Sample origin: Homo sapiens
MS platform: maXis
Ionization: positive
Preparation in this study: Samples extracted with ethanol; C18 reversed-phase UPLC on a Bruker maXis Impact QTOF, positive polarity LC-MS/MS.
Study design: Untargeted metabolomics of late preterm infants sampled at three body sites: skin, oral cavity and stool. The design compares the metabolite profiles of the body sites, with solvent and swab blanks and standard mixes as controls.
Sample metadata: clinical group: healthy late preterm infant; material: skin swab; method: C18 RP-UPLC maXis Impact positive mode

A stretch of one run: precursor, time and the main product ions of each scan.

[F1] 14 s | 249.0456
| m/z | rel. int. |
|---|---|
| 101.008 | 35 |
| 113.009 | 26 |
| 119.018 | 67 |
| 129.003 | 60 |
| 131.019 | 49 |
| 137.025 | 26 |
| 143.019 | 58 |
| 144.023 | 12 |
| 147.014 | 100 |
| 148.016 | 23 |
| 149.013 | 19 |
| 149.029 | 31 |
| 155.020 | 41 |
| 159.014 | 19 |
| 161.029 | 42 |
| 171.015 | 18 |
| 173.029 | 79 |
| 185.030 | 19 |

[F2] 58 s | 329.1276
| m/z | rel. int. |
|---|---|
| 105.033 | 33 |
| 149.059 | 100 |
| 150.062 | 4 |
| 161.051 | 4 |
| 169.017 | 4 |
| 179.062 | 5 |
| 183.101 | 3 |
| 187.028 | 14 |
| 191.055 | 3 |
| 199.066 | 9 |
| 205.038 | 30 |
| 207.056 | 3 |
| 215.021 | 4 |
| 217.075 | 15 |
| 223.049 | 4 |
| 235.082 | 3 |

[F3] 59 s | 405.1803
| m/z | rel. int. |
|---|---|
| 149.062 | 9 |
| 181.050 | 8 |
| 199.066 | 22 |
| 217.075 | 80 |
| 218.079 | 6 |
| 227.060 | 12 |
| 235.084 | 33 |
| 245.070 | 100 |
| 246.065 | 6 |
| 263.080 | 38 |
| 264.082 | 9 |
| 342.164 | 6 |

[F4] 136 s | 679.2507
| m/z | rel. int. |
|---|---|
| 337.104 | 65 |
| 338.107 | 10 |
| 365.134 | 100 |
| 366.138 | 24 |
| 367.144 | 4 |

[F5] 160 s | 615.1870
| m/z | rel. int. |
|---|---|
| 301.073 | 12 |
| 337.103 | 100 |
| 338.105 | 19 |

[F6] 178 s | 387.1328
| m/z | rel. int. |
|---|---|
| 149.060 | 2 |
| 175.027 | 3 |
| 193.038 | 6 |
| 195.032 | 7 |
| 213.042 | 38 |
| 231.054 | 100 |
| 232.060 | 8 |
| 247.025 | 3 |
| 249.064 | 95 |
| 250.067 | 7 |
| 267.076 | 4 |
| 385.215 | 4 |
| 387.131 | 8 |

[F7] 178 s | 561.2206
| m/z | rel. int. |
|---|---|
| 213.044 | 8 |
| 231.053 | 31 |
| 232.058 | 4 |
| 249.064 | 63 |
| 250.066 | 7 |
| 387.131 | 100 |
| 388.135 | 16 |
| 389.137 | 4 |
| 405.142 | 5 |

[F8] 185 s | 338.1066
| m/z | rel. int. |
|---|---|
| 105.033 | 25 |
| 233.066 | 24 |
| 235.088 | 33 |
| 338.105 | 100 |

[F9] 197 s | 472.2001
| m/z | rel. int. |
|---|---|
| 151.037 | 7 |
| 171.090 | 8 |
| 181.051 | 6 |
| 233.067 | 5 |
| 265.143 | 9 |
| 267.156 | 7 |
| 307.131 | 6 |
| 390.237 | 7 |
| 408.234 | 6 |
| 454.189 | 50 |
| 455.194 | 27 |
| 469.235 | 11 |
| 469.274 | 7 |
| 470.195 | 5 |
| 470.232 | 6 |
| 470.269 | 7 |
| 472.199 | 100 |

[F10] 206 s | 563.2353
| m/z | rel. int. |
|---|---|
| 227.060 | 3 |
| 245.069 | 11 |
| 246.073 | 2 |
| 247.094 | 6 |
| 263.079 | 22 |
| 264.083 | 2 |
| 267.156 | 6 |
| 285.130 | 2 |
| 299.093 | 2 |
| 301.095 | 36 |
| 302.100 | 5 |
| 317.067 | 2 |
| 319.105 | 100 |
| 320.110 | 12 |
| 321.125 | 3 |
| 337.106 | 5 |
| 563.236 | 7 |

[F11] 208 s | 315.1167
| m/z | rel. int. |
|---|---|
| 105.033 | 28 |
| 106.036 | 3 |
| 149.059 | 100 |
| 150.062 | 11 |
| 167.068 | 2 |
| 240.083 | 2 |

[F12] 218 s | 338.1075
| m/z | rel. int. |
|---|---|
| 170.057 | 61 |
| 239.033 | 19 |
| 303.203 | 42 |
| 321.219 | 35 |
| 336.212 | 20 |
| 338.108 | 100 |

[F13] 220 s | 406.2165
| m/z | rel. int. |
|---|---|
| 89.058 | 10 |
| 105.036 | 6 |
| 144.081 | 7 |
| 149.060 | 16 |
| 149.097 | 7 |
| 177.112 | 7 |
| 181.090 | 6 |
| 227.109 | 5 |
| 233.076 | 7 |
| 251.086 | 6 |
| 381.702 | 6 |
| 403.209 | 18 |
| 403.710 | 23 |
| 404.216 | 9 |
| 406.214 | 100 |

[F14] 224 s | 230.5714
| m/z | rel. int. |
|---|---|
| 56.965 | 4 |
| 77.037 | 6 |
| 95.048 | 11 |
| 105.033 | 100 |
| 106.036 | 11 |
| 117.001 | 3 |
| 119.001 | 3 |
| 137.011 | 4 |
| 149.059 | 46 |
| 150.064 | 8 |
| 160.991 | 14 |
| 163.027 | 5 |
| 179.001 | 37 |
| 181.039 | 5 |
| 197.012 | 64 |
| 198.015 | 7 |
| 215.022 | 98 |
| 216.025 | 8 |

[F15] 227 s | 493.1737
| m/z | rel. int. |
|---|---|
| 151.039 | 4 |
| 179.001 | 3 |
| 181.051 | 3 |
| 197.010 | 8 |
| 215.022 | 15 |
| 233.078 | 4 |
| 249.044 | 4 |
| 257.105 | 3 |
| 267.053 | 14 |
| 281.134 | 4 |
| 283.085 | 21 |
| 284.088 | 3 |
| 285.064 | 24 |
| 301.095 | 100 |
| 302.099 | 15 |
| 303.029 | 13 |
| 319.107 | 29 |
| 320.108 | 3 |

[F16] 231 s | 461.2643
| m/z | rel. int. |
|---|---|
| 89.060 | 13 |
| 133.083 | 10 |
| 229.072 | 6 |
| 233.077 | 100 |
| 234.080 | 10 |
| 249.145 | 17 |
| 267.048 | 6 |
| 275.088 | 5 |
| 279.083 | 6 |
| 285.059 | 6 |
| 301.097 | 7 |

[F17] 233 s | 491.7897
| m/z | rel. int. |
|---|---|
| 89.059 | 55 |
| 133.087 | 100 |
| 144.080 | 29 |
| 177.108 | 21 |
| 188.103 | 19 |
| 197.014 | 29 |
| 215.029 | 22 |
| 233.075 | 41 |
| 267.158 | 24 |
| 281.136 | 19 |
| 281.168 | 26 |
| 283.083 | 19 |
| 285.066 | 23 |
| 301.096 | 81 |
| 303.140 | 38 |
| 319.105 | 31 |
| 469.747 | 19 |
| 489.261 | 34 |

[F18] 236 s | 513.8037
| m/z | rel. int. |
|---|---|
| 89.059 | 28 |
| 133.086 | 48 |
| 166.088 | 14 |
| 175.147 | 13 |
| 177.112 | 39 |
| 233.075 | 18 |
| 277.104 | 13 |
| 303.116 | 23 |
| 305.136 | 100 |
| 306.139 | 29 |
| 307.150 | 18 |
| 511.290 | 18 |

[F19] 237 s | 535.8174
| m/z | rel. int. |
|---|---|
| 89.059 | 98 |
| 124.080 | 34 |
| 133.087 | 100 |
| 144.077 | 73 |
| 166.090 | 41 |
| 177.111 | 43 |
| 181.049 | 38 |
| 188.102 | 31 |
| 221.140 | 24 |
| 233.077 | 32 |
| 277.099 | 25 |
| 283.179 | 20 |
| 307.146 | 20 |
| 323.143 | 23 |
| 337.104 | 75 |
| 365.138 | 20 |
| 533.256 | 25 |
| 533.294 | 46 |

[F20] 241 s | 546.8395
| m/z | rel. int. |
|---|---|
| 89.059 | 3 |
| 133.087 | 4 |
| 181.045 | 2 |
| 233.078 | 13 |
| 335.189 | 2 |
| 337.104 | 100 |
| 338.108 | 18 |
| 339.109 | 3 |

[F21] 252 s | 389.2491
| m/z | rel. int. |
|---|---|
| 105.031 | 3 |
| 125.097 | 3 |
| 153.094 | 2 |
| 191.067 | 2 |
| 203.092 | 2 |
| 217.081 | 8 |
| 227.132 | 3 |
| 235.091 | 4 |
| 245.136 | 4 |
| 247.086 | 4 |
| 305.079 | 2 |
| 373.195 | 3 |
| 387.227 | 2 |
| 389.250 | 100 |

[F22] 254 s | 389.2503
| m/z | rel. int. |
|---|---|
| 217.080 | 7 |
| 235.096 | 5 |
| 373.159 | 4 |
| 387.176 | 4 |
| 387.232 | 10 |
| 389.249 | 100 |

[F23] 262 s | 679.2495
| m/z | rel. int. |
|---|---|
| 335.181 | 6 |
| 337.105 | 49 |
| 338.105 | 7 |
| 351.212 | 3 |
| 363.173 | 3 |
| 363.215 | 3 |
| 365.136 | 100 |
| 365.194 | 7 |
| 366.137 | 23 |
| 367.140 | 5 |
| 367.185 | 2 |
| 367.210 | 3 |
| 677.347 | 2 |

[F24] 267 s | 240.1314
| m/z | rel. int. |
|---|---|
| 95.049 | 5 |
| 105.033 | 100 |
| 106.037 | 12 |
| 163.075 | 28 |
| 164.079 | 3 |

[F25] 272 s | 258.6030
| m/z | rel. int. |
|---|---|
| 95.049 | 5 |
| 105.033 | 100 |
| 106.037 | 10 |
| 115.006 | 2 |
| 160.990 | 6 |
| 163.075 | 38 |
| 164.078 | 6 |
| 179.002 | 15 |
| 191.058 | 2 |
| 197.013 | 28 |
| 211.026 | 3 |
| 215.022 | 47 |
| 216.028 | 3 |
| 229.039 | 3 |
| 233.033 | 3 |

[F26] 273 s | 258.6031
| m/z | rel. int. |
|---|---|
| 95.048 | 4 |
| 105.033 | 100 |
| 106.036 | 10 |
| 160.991 | 6 |
| 163.075 | 38 |
| 164.077 | 4 |
| 179.001 | 14 |
| 197.013 | 26 |
| 211.025 | 4 |
| 215.023 | 36 |
| 216.025 | 3 |
| 229.038 | 2 |

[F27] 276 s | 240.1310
| m/z | rel. int. |
|---|---|
| 77.037 | 3 |
| 95.048 | 6 |
| 105.033 | 100 |
| 106.036 | 10 |
| 163.075 | 23 |
| 164.079 | 3 |

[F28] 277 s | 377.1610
| m/z | rel. int. |
|---|---|
| 105.033 | 21 |
| 145.069 | 8 |
| 160.992 | 7 |
| 179.002 | 18 |
| 191.059 | 9 |
| 197.012 | 42 |
| 197.083 | 18 |
| 206.088 | 11 |
| 209.069 | 11 |
| 215.023 | 73 |
| 216.027 | 5 |
| 233.033 | 5 |
| 258.102 | 100 |
| 259.103 | 6 |
| 277.073 | 8 |
| 295.086 | 46 |
| 296.090 | 8 |
| 313.096 | 28 |

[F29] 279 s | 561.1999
| m/z | rel. int. |
|---|---|
| 179.000 | 15 |
| 197.012 | 29 |
| 215.023 | 30 |
| 255.053 | 9 |
| 261.110 | 27 |
| 262.116 | 7 |
| 295.084 | 36 |
| 313.094 | 51 |
| 314.098 | 11 |
| 321.168 | 16 |
| 323.081 | 99 |
| 323.185 | 15 |
| 324.084 | 20 |
| 324.179 | 6 |
| 325.164 | 6 |
| 341.090 | 100 |
| 342.093 | 10 |
| 559.318 | 6 |

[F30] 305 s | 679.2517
| m/z | rel. int. |
|---|---|
| 333.175 | 2 |
| 337.105 | 56 |
| 338.109 | 9 |
| 339.113 | 3 |
| 351.212 | 7 |
| 353.205 | 3 |
| 353.235 | 6 |
| 365.136 | 100 |
| 365.229 | 3 |
| 366.138 | 22 |
| 367.116 | 4 |
| 367.182 | 4 |
| 369.194 | 2 |
| 383.175 | 2 |
| 385.194 | 3 |
| 387.201 | 10 |
| 409.164 | 5 |
| 677.393 | 6 |

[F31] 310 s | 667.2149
| m/z | rel. int. |
|---|---|
| 335.182 | 4 |
| 335.216 | 2 |
| 337.106 | 55 |
| 337.200 | 3 |
| 338.108 | 10 |
| 351.179 | 3 |
| 351.215 | 6 |
| 353.100 | 100 |
| 353.225 | 5 |
| 354.104 | 20 |
| 355.102 | 5 |
| 622.027 | 4 |
| 665.322 | 3 |

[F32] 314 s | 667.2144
| m/z | rel. int. |
|---|---|
| 169.103 | 3 |
| 335.182 | 12 |
| 335.211 | 7 |
| 336.223 | 4 |
| 337.105 | 86 |
| 338.110 | 14 |
| 351.214 | 5 |
| 353.101 | 100 |
| 353.200 | 4 |
| 353.232 | 5 |
| 354.104 | 19 |
| 429.187 | 3 |
| 489.217 | 4 |
| 549.229 | 6 |
| 609.249 | 15 |
| 610.252 | 4 |
| 665.319 | 4 |
| 665.380 | 3 |

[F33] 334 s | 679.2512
| m/z | rel. int. |
|---|---|
| 335.217 | 3 |
| 337.105 | 41 |
| 338.108 | 9 |
| 351.219 | 3 |
| 363.199 | 2 |
| 365.137 | 100 |
| 365.239 | 2 |
| 366.141 | 22 |
| 367.144 | 6 |
| 367.179 | 4 |
| 371.213 | 2 |
| 385.194 | 5 |
| 409.163 | 2 |
| 677.332 | 3 |
| 677.384 | 4 |

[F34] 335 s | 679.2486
| m/z | rel. int. |
|---|---|
| 335.225 | 3 |
| 337.105 | 60 |
| 338.108 | 11 |
| 339.111 | 4 |
| 351.215 | 3 |
| 353.202 | 3 |
| 363.176 | 4 |
| 363.210 | 3 |
| 365.079 | 5 |
| 365.137 | 100 |
| 366.139 | 26 |
| 367.153 | 5 |
| 367.185 | 5 |
| 369.195 | 3 |
| 385.191 | 6 |
| 677.308 | 3 |
| 677.379 | 5 |
| 677.434 | 4 |

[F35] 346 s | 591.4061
| m/z | rel. int. |
|---|---|
| 107.087 | 6 |
| 171.100 | 10 |
| 189.113 | 6 |
| 227.128 | 21 |
| 245.139 | 13 |
| 246.150 | 6 |
| 261.110 | 10 |
| 263.084 | 6 |
| 279.157 | 6 |
| 337.106 | 28 |
| 338.109 | 10 |
| 351.183 | 9 |
| 351.217 | 6 |
| 381.133 | 9 |
| 387.233 | 6 |
| 415.233 | 10 |
| 589.367 | 19 |
| 591.409 | 100 |

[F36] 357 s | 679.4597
| m/z | rel. int. |
|---|---|
| 335.217 | 8 |
| 337.107 | 49 |
| 337.237 | 4 |
| 338.110 | 9 |
| 349.141 | 2 |
| 363.213 | 4 |
| 365.138 | 100 |
| 365.204 | 7 |
| 365.231 | 12 |
| 366.140 | 20 |
| 367.153 | 7 |
| 367.212 | 20 |
| 368.207 | 4 |
| 369.190 | 3 |
| 677.335 | 4 |
| 677.391 | 5 |
| 677.442 | 7 |
| 679.462 | 91 |

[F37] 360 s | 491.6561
| m/z | rel. int. |
|---|---|
| 105.033 | 31 |
| 106.037 | 2 |
| 149.060 | 55 |
| 150.063 | 6 |
| 179.002 | 4 |
| 197.013 | 7 |
| 215.023 | 10 |
| 267.055 | 6 |
| 285.065 | 8 |
| 334.097 | 100 |
| 335.100 | 13 |
| 336.094 | 2 |
| 345.066 | 3 |
| 371.082 | 12 |
| 372.085 | 2 |
| 389.092 | 9 |
| 475.108 | 29 |
| 476.111 | 8 |

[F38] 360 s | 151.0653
| m/z | rel. int. |
|---|---|
| 77.038 | 19 |
| 78.041 | 2 |
| 95.049 | 33 |
| 96.052 | 4 |
| 105.035 | 100 |
| 106.038 | 15 |
| 149.060 | 18 |

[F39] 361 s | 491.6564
| m/z | rel. int. |
|---|---|
| 105.033 | 29 |
| 106.036 | 2 |
| 149.060 | 51 |
| 150.063 | 5 |
| 179.003 | 4 |
| 197.013 | 6 |
| 215.024 | 10 |
| 267.055 | 5 |
| 273.079 | 2 |
| 285.066 | 8 |
| 334.097 | 100 |
| 335.100 | 12 |
| 345.065 | 3 |
| 371.081 | 12 |
| 372.085 | 2 |
| 389.091 | 9 |
| 475.108 | 27 |
| 476.111 | 7 |

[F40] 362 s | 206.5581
| m/z | rel. int. |
|---|---|
| 95.048 | 8 |
| 105.034 | 100 |
| 117.001 | 6 |
| 150.986 | 12 |
| 160.993 | 19 |
| 168.995 | 6 |
| 179.004 | 34 |
| 197.014 | 77 |
| 198.011 | 8 |

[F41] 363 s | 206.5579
| m/z | rel. int. |
|---|---|
| 77.039 | 10 |
| 95.048 | 22 |
| 105.033 | 100 |
| 106.037 | 8 |
| 117.002 | 12 |
| 150.986 | 19 |
| 160.992 | 32 |
| 179.002 | 32 |
| 197.014 | 76 |

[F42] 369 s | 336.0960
| m/z | rel. int. |
|---|---|
| 77.037 | 3 |
| 95.049 | 7 |
| 105.033 | 100 |
| 106.037 | 16 |
| 149.060 | 90 |
| 150.063 | 18 |
| 151.067 | 5 |
| 160.992 | 13 |
| 179.003 | 26 |
| 180.005 | 2 |
| 197.013 | 54 |
| 198.016 | 4 |
| 215.024 | 84 |
| 216.029 | 6 |
| 233.034 | 6 |
| 249.049 | 2 |
| 267.054 | 7 |
| 285.065 | 12 |

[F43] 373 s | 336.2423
| m/z | rel. int. |
|---|---|
| 105.034 | 60 |
| 106.036 | 16 |
| 149.060 | 100 |
| 150.062 | 47 |
| 155.038 | 19 |
| 178.999 | 27 |
| 197.013 | 60 |
| 215.023 | 81 |
| 229.076 | 17 |
| 231.091 | 21 |
| 247.084 | 22 |
| 261.099 | 25 |
| 267.052 | 26 |
| 285.066 | 22 |

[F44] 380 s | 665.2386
| m/z | rel. int. |
|---|---|
| 335.217 | 2 |
| 337.106 | 70 |
| 338.110 | 14 |
| 351.121 | 100 |
| 352.125 | 23 |
| 353.132 | 3 |
| 369.195 | 3 |
| 371.213 | 3 |
| 373.226 | 2 |

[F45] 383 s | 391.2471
| m/z | rel. int. |
|---|---|
| 347.205 | 3 |
| 391.247 | 100 |

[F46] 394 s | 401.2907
| m/z | rel. int. |
|---|---|
| 105.033 | 3 |
| 149.058 | 2 |
| 163.074 | 5 |
| 197.016 | 1 |
| 215.019 | 2 |
| 227.140 | 2 |
| 296.298 | 12 |
| 297.298 | 3 |
| 399.280 | 1 |
| 399.306 | 3 |
| 401.290 | 100 |

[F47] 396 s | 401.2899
| m/z | rel. int. |
|---|---|
| 105.034 | 5 |
| 163.076 | 11 |
| 215.024 | 7 |
| 296.296 | 15 |
| 399.310 | 6 |
| 401.290 | 100 |

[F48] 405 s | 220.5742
| m/z | rel. int. |
|---|---|
| 77.037 | 7 |
| 95.049 | 10 |
| 105.033 | 93 |
| 106.037 | 11 |
| 117.002 | 6 |
| 150.985 | 31 |
| 151.985 | 4 |
| 160.991 | 9 |
| 164.964 | 4 |
| 168.997 | 16 |
| 179.002 | 34 |
| 180.006 | 6 |
| 197.013 | 58 |
| 211.029 | 4 |
| 215.023 | 100 |
| 216.029 | 11 |
| 217.030 | 6 |

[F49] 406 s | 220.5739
| m/z | rel. int. |
|---|---|
| 56.966 | 5 |
| 77.038 | 5 |
| 95.048 | 14 |
| 105.035 | 91 |
| 106.038 | 5 |
| 117.000 | 6 |
| 150.985 | 18 |
| 151.990 | 6 |
| 160.991 | 14 |
| 163.073 | 4 |
| 168.999 | 16 |
| 179.003 | 47 |
| 197.012 | 66 |
| 198.015 | 6 |
| 212.986 | 6 |
| 215.023 | 100 |
| 216.025 | 9 |
| 217.027 | 4 |

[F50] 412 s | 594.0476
| m/z | rel. int. |
|---|---|
| 89.061 | 41 |
| 121.067 | 42 |
| 124.082 | 23 |
| 133.088 | 100 |
| 144.080 | 28 |
| 147.084 | 18 |
| 165.094 | 15 |
| 166.094 | 27 |
| 177.116 | 46 |
| 188.107 | 22 |
| 221.144 | 15 |
| 247.210 | 44 |
| 248.213 | 13 |
| 291.240 | 24 |
| 407.213 | 35 |
| 451.240 | 38 |
| 495.269 | 28 |
| 591.414 | 13 |

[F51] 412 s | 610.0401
| m/z | rel. int. |
|---|---|
| 89.061 | 5 |
| 121.067 | 5 |
| 124.083 | 4 |
| 133.088 | 17 |
| 144.079 | 7 |
| 166.093 | 5 |
| 177.116 | 9 |
| 188.107 | 5 |
| 247.213 | 9 |
| 291.241 | 4 |
| 407.212 | 7 |
| 451.239 | 7 |
| 452.244 | 3 |
| 495.264 | 5 |
| 539.297 | 3 |
| 608.028 | 32 |
| 608.363 | 24 |
| 610.034 | 100 |

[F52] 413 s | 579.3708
| m/z | rel. int. |
|---|---|
| 89.061 | 50 |
| 102.070 | 24 |
| 121.068 | 56 |
| 124.083 | 27 |
| 133.088 | 100 |
| 134.091 | 18 |
| 144.079 | 51 |
| 147.082 | 18 |
| 165.092 | 25 |
| 166.092 | 20 |
| 177.117 | 47 |
| 188.105 | 21 |
| 247.211 | 43 |
| 291.238 | 31 |
| 363.189 | 17 |
| 407.211 | 45 |
| 451.240 | 52 |
| 495.266 | 39 |

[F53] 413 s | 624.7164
| m/z | rel. int. |
|---|---|
| 133.088 | 3 |
| 393.978 | 2 |
| 455.995 | 2 |
| 476.000 | 3 |
| 477.996 | 4 |
| 540.015 | 12 |
| 558.027 | 4 |
| 622.040 | 100 |
| 622.704 | 4 |
| 623.043 | 20 |
| 624.709 | 12 |

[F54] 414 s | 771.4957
| m/z | rel. int. |
|---|---|
| 89.062 | 4 |
| 121.069 | 3 |
| 124.085 | 2 |
| 133.091 | 12 |
| 144.082 | 3 |
| 147.085 | 2 |
| 166.096 | 3 |
| 177.118 | 7 |
| 188.109 | 3 |
| 221.147 | 2 |
| 247.214 | 7 |
| 291.244 | 6 |
| 407.219 | 3 |
| 451.247 | 3 |
| 768.482 | 7 |
| 768.991 | 6 |
| 769.505 | 4 |
| 771.491 | 100 |

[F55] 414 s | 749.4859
| m/z | rel. int. |
|---|---|
| 89.063 | 4 |
| 121.069 | 3 |
| 124.085 | 3 |
| 133.090 | 11 |
| 144.082 | 4 |
| 166.097 | 4 |
| 177.119 | 5 |
| 188.110 | 2 |
| 221.148 | 2 |
| 247.216 | 6 |
| 291.243 | 6 |
| 407.219 | 2 |
| 451.250 | 2 |
| 495.278 | 2 |
| 746.465 | 7 |
| 746.979 | 5 |
| 747.479 | 4 |
| 749.476 | 100 |

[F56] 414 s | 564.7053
| m/z | rel. int. |
|---|---|
| 89.063 | 18 |
| 121.069 | 23 |
| 133.092 | 34 |
| 144.083 | 12 |
| 166.097 | 10 |
| 177.119 | 24 |
| 247.216 | 30 |
| 291.245 | 14 |
| 363.192 | 10 |
| 407.220 | 22 |
| 419.409 | 12 |
| 451.248 | 22 |
| 495.278 | 14 |
| 543.497 | 14 |
| 561.416 | 100 |
| 561.508 | 88 |
| 562.424 | 60 |
| 562.513 | 75 |

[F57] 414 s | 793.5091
| m/z | rel. int. |
|---|---|
| 89.063 | 4 |
| 121.070 | 2 |
| 133.091 | 9 |
| 144.082 | 4 |
| 165.096 | 2 |
| 166.098 | 3 |
| 177.119 | 6 |
| 188.112 | 2 |
| 210.125 | 2 |
| 247.215 | 6 |
| 291.244 | 6 |
| 407.220 | 2 |
| 451.249 | 2 |
| 495.277 | 2 |
| 790.496 | 6 |
| 791.006 | 7 |
| 791.518 | 5 |
| 793.504 | 100 |

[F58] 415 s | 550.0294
| m/z | rel. int. |
|---|---|
| 89.062 | 41 |
| 102.070 | 26 |
| 121.069 | 65 |
| 124.086 | 19 |
| 133.091 | 100 |
| 144.082 | 29 |
| 147.086 | 18 |
| 165.097 | 17 |
| 177.118 | 58 |
| 247.216 | 55 |
| 277.107 | 15 |
| 291.243 | 27 |
| 407.223 | 37 |
| 451.249 | 34 |
| 495.279 | 50 |
| 539.299 | 16 |
| 547.389 | 28 |
| 548.348 | 19 |

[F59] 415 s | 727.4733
| m/z | rel. int. |
|---|---|
| 89.063 | 5 |
| 121.070 | 3 |
| 124.085 | 2 |
| 133.091 | 9 |
| 144.084 | 4 |
| 165.100 | 2 |
| 166.098 | 3 |
| 177.120 | 5 |
| 188.112 | 2 |
| 221.149 | 2 |
| 247.217 | 7 |
| 291.245 | 5 |
| 407.223 | 2 |
| 451.252 | 2 |
| 724.457 | 6 |
| 724.962 | 6 |
| 725.467 | 3 |
| 727.466 | 100 |

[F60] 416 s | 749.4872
| m/z | rel. int. |
|---|---|
| 89.063 | 3 |
| 121.071 | 2 |
| 133.092 | 8 |
| 144.084 | 3 |
| 147.086 | 1 |
| 165.099 | 2 |
| 166.097 | 3 |
| 177.120 | 5 |
| 188.112 | 2 |
| 247.218 | 6 |
| 291.245 | 4 |
| 407.222 | 2 |
| 451.251 | 3 |
| 495.278 | 2 |
| 746.472 | 6 |
| 746.977 | 5 |
| 747.481 | 3 |
| 749.481 | 100 |
